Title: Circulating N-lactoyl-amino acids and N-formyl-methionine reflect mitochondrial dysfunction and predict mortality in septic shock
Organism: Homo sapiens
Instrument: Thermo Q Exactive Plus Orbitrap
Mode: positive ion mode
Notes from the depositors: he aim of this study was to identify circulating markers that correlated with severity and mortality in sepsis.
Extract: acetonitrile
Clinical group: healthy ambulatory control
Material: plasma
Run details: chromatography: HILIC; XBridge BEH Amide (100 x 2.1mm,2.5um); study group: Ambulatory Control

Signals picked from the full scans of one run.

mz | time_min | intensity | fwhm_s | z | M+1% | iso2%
81.070 | 13.95 | 5.2e4 | 107 | - | - | -
215.093 | 13.95 | 3.0e4 | 91 | - | - | -
208.991 | 13.97 | 7.8e5 | 75 | - | - | -
161.024 | 13.97 | 1.9e5 | 62 | - | - | -
263.056 | 13.97 | 1.1e5 | 133 | - | - | -
168.998 | 13.97 | 5.4e4 | 58 | - | - | -
106.068 | 13.97 | 5.3e4 | 170 | - | - | -
139.050 | 13.97 | 4.2e4 | 190 | - | - | -
99.044 | 13.97 | 4.1e4 | 94 | - | - | -
279.030 | 13.97 | 3.1e4 | 75 | - | - | -
209.990 | 13.99 | 7.3e4 | 74 | - | - | -
240.000 | 13.99 | 7.2e4 | 94 | - | - | -
239.001 | 14.01 | 8.3e5 | 90 | - | - | -
122.060 | 14.01 | 7.8e4 | 133 | - | - | -
240.998 | 14.01 | 5.8e4 | 73 | - | - | -
210.988 | 14.01 | 4.7e4 | 78 | - | - | -
286.968 | 14.01 | 4.5e4 | 87 | - | - | -
115.075 | 14.01 | 3.4e4 | 88 | - | - | -
256.973 | 14.01 | 3.3e4 | 66 | - | - | -
124.039 | 14.03 | 1.1e5 | 250 | - | - | -
136.076 | 14.03 | 7.8e4 | 189 | - | - | -
76.039 | 14.03 | 4.1e4 | 111 | - | - | -
316.979 | 14.03 | 3.8e4 | 74 | - | - | -
190.107 | 14.03 | 3.1e4 | 201 | - | - | -
85.028 | 14.06 | 4.1e4 | 96 | - | - | -
152.071 | 14.08 | 5.2e4 | 400 | - | - | -
141.091 | 14.08 | 3.3e4 | 110 | - | - | -
156.077 | 14.10 | 2.4e5 | 64 | - | - | -
158.081 | 14.10 | 4.4e4 | 191 | - | - | -
317.942 | 14.10 | 4.2e4 | 33 | - | - | -
97.065 | 14.10 | 3.9e4 | 116 | - | - | -
143.070 | 14.10 | 3.4e4 | 84 | - | - | -
317.172 | 14.12 | 6.3e4 | 9 | - | - | -
250.988 | 14.12 | 4.9e4 | 21 | - | - | -
318.939 | 14.14 | 1.6e5 | 46 | 1 | 18 | 12
313.983 | 14.14 | 1.3e5 | 33 | 1 | 19 | 11
295.190 | 14.14 | 1.3e5 | 7 | - | - | -
430.162 | 14.14 | 1.0e5 | 150 | 1 | 20 | -
199.009 | 14.14 | 8.1e4 | 69 | - | - | -
174.973 | 14.14 | 7.0e4 | 69 | - | - | -
167.037 | 14.14 | 5.6e4 | 57 | - | - | -
247.040 | 14.14 | 4.1e4 | 77 | - | - | -
101.060 | 14.14 | 4.1e4 | 96 | - | - | -
333.146 | 14.14 | 3.7e4 | 9 | - | - | -
457.161 | 14.14 | 3.7e4 | 84 | - | - | -
340.248 | 14.14 | 3.3e4 | 7 | - | - | -
528.198 | 14.14 | 3.1e4 | 95 | - | - | -
334.913 | 14.14 | 3.1e4 | 29 | - | - | -
231.066 | 14.17 | 2.2e5 | 74 | 1 | 7 | -
191.073 | 14.17 | 1.5e5 | 57 | - | - | -
189.058 | 14.17 | 1.4e5 | 58 | - | - | -
165.021 | 14.17 | 8.2e4 | 45 | - | - | -
259.061 | 14.17 | 6.2e4 | 94 | - | - | -
261.077 | 14.17 | 6.1e4 | 87 | - | - | -
382.200 | 14.17 | 5.9e4 | 43 | - | - | -
409.200 | 14.17 | 5.1e4 | 38 | - | - | -
223.045 | 14.17 | 3.8e4 | 83 | - | - | -
297.022 | 14.17 | 3.6e4 | 104 | - | - | -
312.987 | 14.17 | 3.3e4 | 38 | - | - | -
194.118 | 14.19 | 3.1e5 | 17 | 1 | 12 | -
245.024 | 14.19 | 3.9e4 | 40 | - | - | -
229.050 | 14.21 | 3.0e5 | 36 | 1 | 6 | -
155.070 | 14.21 | 6.6e4 | 86 | - | - | -
334.137 | 14.21 | 5.1e4 | 36 | - | - | -
127.075 | 14.21 | 4.7e4 | 37 | - | - | -
288.004 | 14.21 | 4.6e4 | 38 | - | - | -
338.163 | 14.21 | 4.6e4 | 51 | - | - | -
271.227 | 14.21 | 3.9e4 | 11 | - | - | -
197.989 | 14.21 | 3.6e4 | 47 | - | - | -
134.118 | 14.23 | 9.8e4 | 22 | - | - | -
299.258 | 14.23 | 5.7e4 | 7 | - | - | -
185.081 | 14.23 | 5.6e4 | 13 | - | - | -
263.038 | 14.23 | 5.0e4 | 95 | - | - | -
155.107 | 14.23 | 4.4e4 | 36 | - | - | -
226.107 | 14.23 | 3.5e4 | 22 | - | - | -
172.133 | 14.25 | 1.1e5 | 11 | - | - | -
217.107 | 14.25 | 9.1e4 | 17 | - | - | -
109.101 | 14.25 | 5.8e4 | 32 | - | - | -
192.088 | 14.25 | 4.2e4 | 16 | - | - | -
223.064 | 14.25 | 4.1e4 | 9 | - | - | -
122.071 | 14.28 | 1.4e5 | 13 | - | - | -
186.149 | 14.28 | 4.1e4 | 11 | - | - | -
120.056 | 14.30 | 2.2e5 | 17 | 1 | 6 | -
339.264 | 14.30 | 1.3e5 | 8 | 1 | 24 | -
327.008 | 14.30 | 1.2e5 | 8 | - | - | -
329.005 | 14.30 | 1.2e5 | 7 | - | - | -
316.188 | 14.30 | 1.2e5 | 8 | 1 | 22 | -
200.165 | 14.30 | 6.8e4 | 8 | - | - | -
108.056 | 14.30 | 5.6e4 | 22 | - | - | -
173.082 | 14.30 | 5.3e4 | 11 | - | - | -
220.133 | 14.30 | 5.2e4 | 8 | - | - | -
95.086 | 14.30 | 4.7e4 | 129 | - | - | -
332.162 | 14.30 | 4.2e4 | 7 | - | - | -
199.169 | 14.30 | 4.2e4 | 14 | - | - | -
135.067 | 14.30 | 4.1e4 | 18 | - | - | -
120.011 | 14.30 | 4.1e4 | 108 | - | - | -
98.984 | 14.30 | 3.4e4 | 11 | - | - | -
227.175 | 14.30 | 3.1e4 | 13 | - | - | -
118.086 | 14.32 | 8.8e5 | 37 | - | - | -
228.196 | 14.32 | 2.2e5 | 9 | 1 | 14 | -
415.211 | 14.32 | 1.1e5 | 9 | 1 | 30 | -
134.071 | 14.32 | 9.5e4 | 17 | - | - | -
128.107 | 14.32 | 9.0e4 | 207 | - | - | -
214.180 | 14.32 | 8.9e4 | 8 | - | - | -
174.078 | 14.32 | 8.7e4 | 11 | - | - | -
143.118 | 14.32 | 7.2e4 | 12 | - | - | -
432.238 | 14.32 | 7.0e4 | 9 | 1 | 26 | -
399.250 | 14.32 | 7.0e4 | 8 | - | - | -
137.071 | 14.32 | 6.2e4 | 25 | - | - | -
149.082 | 14.32 | 5.8e4 | 16 | - | - | -
294.206 | 14.32 | 5.6e4 | 7 | - | - | -
163.075 | 14.32 | 5.2e4 | 7 | - | - | -
473.265 | 14.32 | 4.9e4 | 8 | - | - | -
331.002 | 14.32 | 3.6e4 | 12 | - | - | -
148.087 | 14.32 | 3.3e4 | 18 | - | - | -
161.082 | 14.32 | 3.2e4 | 36 | - | - | -
149.023 | 14.34 | 3.9e5 | 14 | 1 | 9 | -
313.143 | 14.34 | 3.5e5 | 18 | 1 | 19 | -
91.054 | 14.34 | 1.6e5 | 20 | 1 | 9 | -
279.159 | 14.34 | 1.5e5 | 11 | 1 | 16 | -
258.243 | 14.34 | 4.8e4 | 9 | - | - | -
158.154 | 14.34 | 4.7e4 | 11 | - | - | -
179.118 | 14.34 | 3.5e4 | 13 | - | - | -
205.086 | 14.36 | 1.1e5 | 16 | - | - | -
262.238 | 14.36 | 8.3e4 | 11 | - | - | -
288.253 | 14.36 | 7.3e4 | 11 | - | - | -
358.201 | 14.36 | 4.0e4 | 9 | - | - | -
290.269 | 14.39 | 5.9e5 | 9 | 1 | 17 | -
282.279 | 14.39 | 7.2e4 | 8 | - | - | -
256.263 | 14.39 | 7.0e4 | 11 | - | - | -
318.300 | 14.39 | 5.5e4 | 9 | - | - | -
228.232 | 14.39 | 5.5e4 | 42 | - | - | -
125.107 | 14.45 | 1.1e5 | 9 | - | - | -
758.569 | 14.45 | 6.2e4 | 8 | 1 | 44 | 24
782.569 | 14.45 | 6.0e4 | 8 | - | - | -
217.083 | 14.45 | 3.2e4 | 18 | - | - | -
281.048 | 14.47 | 1.5e5 | 80 | - | - | -
142.123 | 14.47 | 1.1e5 | 21 | - | - | -
258.279 | 14.47 | 9.4e4 | 9 | 1 | 16 | -
396.916 | 14.47 | 7.6e4 | 55 | - | - | -
111.092 | 14.47 | 6.6e4 | 45 | - | - | -
230.248 | 14.47 | 3.8e4 | 8 | - | - | -
198.185 | 14.47 | 3.3e4 | 14 | - | - | -
122.096 | 14.50 | 7.1e5 | 8 | 1 | 8 | -
353.027 | 14.50 | 5.6e4 | 41 | - | - | -
156.138 | 14.50 | 4.0e4 | 17 | - | - | -
172.170 | 14.50 | 3.9e4 | 8 | - | - | -
242.973 | 14.50 | 3.7e4 | 41 | - | - | -
278.903 | 14.52 | 5.5e4 | 86 | - | - | -
375.098 | 14.52 | 4.3e4 | 76 | - | - | -
274.274 | 14.54 | 7.3e4 | 8 | - | - | -
361.020 | 14.54 | 4.5e4 | 41 | - | - | -
218.936 | 14.54 | 3.6e4 | 128 | - | - | -
246.243 | 14.56 | 1.6e5 | 8 | 1 | 14 | -
315.067 | 14.63 | 9.8e4 | 39 | 1 | 22 | 18
337.049 | 14.63 | 5.4e4 | 37 | - | - | -
218.212 | 14.63 | 3.4e4 | 8 | - | - | -
188.176 | 14.63 | 3.1e4 | 70 | - | - | -
339.038 | 14.65 | 1.2e5 | 49 | - | - | -
139.123 | 14.65 | 7.0e4 | 9 | - | - | -
302.939 | 14.65 | 4.0e4 | 50 | - | - | -
127.075 | 14.67 | 3.1e4 | 7 | - | - | -
304.300 | 14.69 | 1.8e5 | 9 | 1 | 21 | -
346.310 | 14.69 | 8.3e4 | 8 | 1 | 20 | -
219.174 | 14.69 | 4.4e4 | 7 | - | - | -
348.326 | 14.72 | 9.7e4 | 8 | 1 | 24 | -
88.076 | 14.74 | 8.8e5 | 187 | - | - | -
230.248 | 14.74 | 3.4e5 | 7 | 1 | 15 | -
224.095 | 14.74 | 9.5e4 | 57 | - | - | -
242.284 | 14.74 | 4.1e4 | 5 | - | - | -
332.331 | 14.74 | 4.1e4 | 12 | - | - | -
355.012 | 14.74 | 3.0e4 | 71 | - | - | -
270.279 | 14.76 | 4.0e4 | 8 | - | - | -
272.295 | 14.78 | 3.8e4 | 7 | - | - | -
317.056 | 14.80 | 3.0e5 | 57 | 1 | 11 | -
202.217 | 14.80 | 1.3e5 | 8 | - | - | -
194.102 | 14.80 | 3.7e4 | 97 | - | - | -
174.185 | 14.82 | 3.8e4 | 10 | - | - | -
324.147 | 14.85 | 3.5e4 | 80 | - | - | -
205.170 | 14.85 | 3.5e4 | 13 | - | - | -
330.098 | 14.89 | 5.4e4 | 92 | - | - | -
391.960 | 14.91 | 6.7e4 | 45 | 1 | 24 | -
310.132 | 14.91 | 4.9e4 | 65 | - | - | -
359.124 | 14.93 | 2.2e5 | 70 | 1 | 15 | -
337.142 | 14.93 | 1.8e5 | 108 | 1 | 15 | -
191.154 | 14.93 | 1.3e5 | 16 | 1 | 15 | -
386.124 | 14.93 | 9.3e4 | 67 | 1 | 17 | -
289.071 | 14.93 | 9.2e4 | 76 | - | - | -
266.106 | 14.93 | 6.9e4 | 91 | - | - | -
172.097 | 14.93 | 6.7e4 | 97 | - | - | -
364.142 | 14.93 | 6.4e4 | 61 | - | - | -
360.985 | 14.93 | 5.8e4 | 61 | - | - | -
408.180 | 14.93 | 4.8e4 | 140 | - | - | -
278.106 | 14.93 | 4.7e4 | 55 | - | - | -
346.131 | 14.93 | 4.4e4 | 50 | - | - | -
382.877 | 14.93 | 4.0e4 | 59 | - | - | -
312.155 | 14.93 | 4.0e4 | 51 | - | - | -
302.982 | 14.93 | 3.6e4 | 53 | - | - | -
165.139 | 14.96 | 7.6e4 | 12 | - | - | -
275.095 | 14.96 | 6.3e4 | 78 | - | - | -
118.123 | 15.02 | 4.4e5 | 391 | - | - | -
177.139 | 15.02 | 1.8e5 | 11 | 1 | 12 | -
288.087 | 15.02 | 6.8e4 | 65 | - | - | -
400.887 | 15.02 | 5.6e4 | 64 | - | - | -
185.165 | 15.02 | 4.0e4 | 5 | - | - | -
290.105 | 15.02 | 3.8e4 | 61 | - | - | -
130.159 | 15.04 | 8.8e5 | 5 | - | - | -
74.096 | 15.04 | 3.6e5 | 523 | 1 | 5 | -
120.081 | 15.04 | 2.3e5 | 13 | 1 | 7 | -
137.107 | 15.04 | 2.2e5 | 14 | 1 | 11 | -
265.116 | 15.04 | 5.4e4 | 45 | - | - | -
122.081 | 15.09 | 9.1e5 | 8 | - | - | -
118.086 | 15.09 | 5.1e5 | 5 | - | - | -
114.091 | 15.11 | 5.1e5 | 24 | - | - | -
118.123 | 15.11 | 4.5e5 | 13 | - | - | -
144.982 | 15.11 | 1.7e5 | 50 | - | - | -
322.910 | 15.11 | 8.3e4 | 65 | 1 | 16 | -
304.899 | 15.11 | 4.7e4 | 66 | - | - | -
518.901 | 15.11 | 4.0e4 | 40 | 1 | 32 | -
346.946 | 15.11 | 3.5e4 | 61 | - | - | -
513.945 | 15.11 | 3.5e4 | 40 | 1 | 37 | -
244.933 | 15.11 | 3.3e4 | 40 | - | - | -
338.884 | 15.11 | 3.1e4 | 59 | - | - | -
136.112 | 15.13 | 3.4e4 | 9 | - | - | -
146.980 | 15.15 | 7.2e4 | 53 | - | - | -
700.627 | 15.22 | 7.2e4 | 22 | 1 | 53 | 15
705.582 | 15.22 | 3.1e4 | 22 | 1 | 45 | -
118.123 | 15.33 | 4.6e5 | 9 | - | - | -
758.569 | 15.40 | 2.2e5 | 16 | 1 | 46 | 28
810.600 | 15.40 | 7.6e4 | 16 | 1 | 54 | -
107.967 | 15.40 | 7.2e4 | 26 | - | - | -
230.140 | 15.40 | 6.1e4 | 16 | - | - | -
785.588 | 15.40 | 4.4e4 | 11 | - | - | -
138.077 | 15.40 | 3.2e4 | 30 | - | - | -
96.922 | 15.40 | 3.2e4 | 22 | - | - | -
100.112 | 15.42 | 4.4e5 | 38 | 1 | 7 | -
782.569 | 15.42 | 1.9e5 | 13 | 1 | 46 | -
786.600 | 15.42 | 7.9e4 | 20 | 1 | 57 | 17
806.569 | 15.42 | 6.3e4 | 13 | 1 | 60 | -
808.584 | 15.42 | 5.5e4 | 16 | - | - | -
115.095 | 15.42 | 4.4e4 | 79 | - | - | -
780.552 | 15.42 | 3.9e4 | 12 | - | - | -
119.126 | 15.42 | 3.4e4 | 36 | - | - | -
415.211 | 15.42 | 3.3e4 | 26 | - | - | -
